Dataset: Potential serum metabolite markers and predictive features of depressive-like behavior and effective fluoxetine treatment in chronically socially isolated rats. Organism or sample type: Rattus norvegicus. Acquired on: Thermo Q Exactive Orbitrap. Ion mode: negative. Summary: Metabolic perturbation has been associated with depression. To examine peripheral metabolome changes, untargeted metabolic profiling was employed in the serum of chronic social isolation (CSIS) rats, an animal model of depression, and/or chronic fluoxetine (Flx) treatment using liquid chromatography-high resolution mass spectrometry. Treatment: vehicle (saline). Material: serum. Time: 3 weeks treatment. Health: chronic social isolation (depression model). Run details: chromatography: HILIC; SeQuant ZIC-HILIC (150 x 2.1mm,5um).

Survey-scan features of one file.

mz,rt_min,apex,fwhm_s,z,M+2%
186.046,6.38,5.1e4,56,-,-
738.509,6.38,4.1e4,16,-,-
146.967,6.38,4.0e4,26,-,-
887.557,6.38,1.4e4,23,-,-
84.991,6.38,1.2e4,56,-,-
226.065,6.38,1.2e4,33,-,-
129.057,6.44,5.3e5,20,-,-
228.981,6.44,4.9e4,13,-,-
395.080,6.44,4.7e4,20,-,-
195.811,6.44,4.5e4,16,-,-
197.809,6.44,4.2e4,16,-,-
231.032,6.44,2.3e4,43,-,-
199.806,6.44,2.2e4,13,-,-
108.023,6.44,1.8e4,16,-,-
121.006,6.44,1.2e4,20,-,-
150.993,6.44,9.3e3,30,-,-
313.093,6.49,1.6e5,13,-,-
312.058,6.49,2.3e4,13,-,-
480.115,6.55,2.5e5,13,-,-
118.905,6.55,1.8e5,66,-,-
710.267,6.55,1.6e5,13,-,-
807.433,6.55,1.5e5,13,1,-
74.025,6.55,8.8e4,16,-,-
714.508,6.55,2.5e4,16,-,-
173.046,6.55,2.4e4,26,-,-
228.010,6.60,5.4e5,13,-,-
581.187,6.60,4.3e5,13,-,-
86.000,6.60,3.9e5,39,-,-
236.049,6.60,3.1e5,16,-,-
75.009,6.60,2.0e5,79,-,-
220.988,6.60,1.7e5,13,-,-
203.068,6.60,1.6e5,13,-,-
349.002,6.60,1.6e5,13,-,-
71.014,6.60,1.6e5,36,-,-
246.008,6.60,1.5e5,10,-,-
145.052,6.60,1.2e5,192,-,-
428.959,6.60,1.0e5,16,-,-
295.013,6.60,9.7e4,16,-,-
238.046,6.60,9.1e4,16,-,-
206.998,6.60,9.1e4,13,-,-
216.982,6.60,5.5e4,16,-,-
130.052,6.60,5.5e4,29,-,-
93.010,6.60,4.8e4,26,-,-
163.909,6.60,3.9e4,23,-,-
187.943,6.60,3.8e4,26,-,-
116.037,6.60,3.6e4,79,-,-
138.021,6.60,3.5e4,39,-,-
216.052,6.60,3.4e4,13,-,-
126.906,6.60,3.2e4,23,-,-
137.988,6.60,3.2e4,16,-,-
164.892,6.60,3.1e4,23,-,-
348.112,6.60,3.0e4,23,-,-
279.074,6.60,2.8e4,26,-,-
140.000,6.60,2.5e4,20,-,-
185.119,6.60,2.2e4,26,-,-
128.961,6.60,2.0e4,23,-,-
155.953,6.60,1.7e4,33,-,-
138.861,6.60,1.7e4,56,-,-
279.614,6.66,4.7e5,10,2,-
356.099,6.66,3.8e5,13,-,-
116.930,6.66,3.6e5,20,-,-
268.038,6.66,3.6e5,20,-,-
164.059,6.66,3.4e5,13,-,-
92.035,6.66,3.3e5,76,-,-
207.052,6.66,3.1e5,23,-,-
280.622,6.66,3.0e5,13,2,-
122.977,6.66,2.9e5,20,-,-
230.997,6.66,2.9e5,13,-,-
251.077,6.66,2.9e5,13,-,-
128.037,6.66,2.9e5,20,-,-
289.039,6.66,2.8e5,13,-,-
113.026,6.66,2.8e5,20,-,-
456.209,6.66,2.7e5,13,-,-
676.338,6.66,2.4e5,13,1,-
164.040,6.66,2.4e5,13,-,-
157.015,6.66,2.0e5,20,-,-
231.932,6.66,1.9e5,30,-,-
191.021,6.66,1.7e5,20,-,-
345.040,6.66,1.6e5,10,-,-
335.115,6.66,1.5e5,13,-,-
265.148,6.66,1.5e5,16,-,-
201.023,6.66,1.3e5,16,-,-
263.023,6.66,1.2e5,13,-,-
177.041,6.66,1.2e5,20,-,-
89.048,6.66,1.2e5,20,-,-
66.010,6.66,1.2e5,46,-,-
310.097,6.66,1.1e5,13,-,-
160.898,6.66,1.1e5,16,-,-
168.017,6.66,1.0e5,20,-,-
178.881,6.66,9.6e4,29,-,-
89.035,6.66,9.5e4,13,-,-
287.044,6.66,9.3e4,13,-,-
264.980,6.66,9.0e4,16,-,-
136.864,6.66,8.3e4,43,-,-
146.029,6.66,7.9e4,16,-,-
148.034,6.66,7.8e4,20,-,-
325.184,6.66,7.8e4,13,-,-
326.962,6.66,7.7e4,13,-,-
262.986,6.66,7.6e4,13,-,-
266.977,6.66,7.2e4,16,-,-
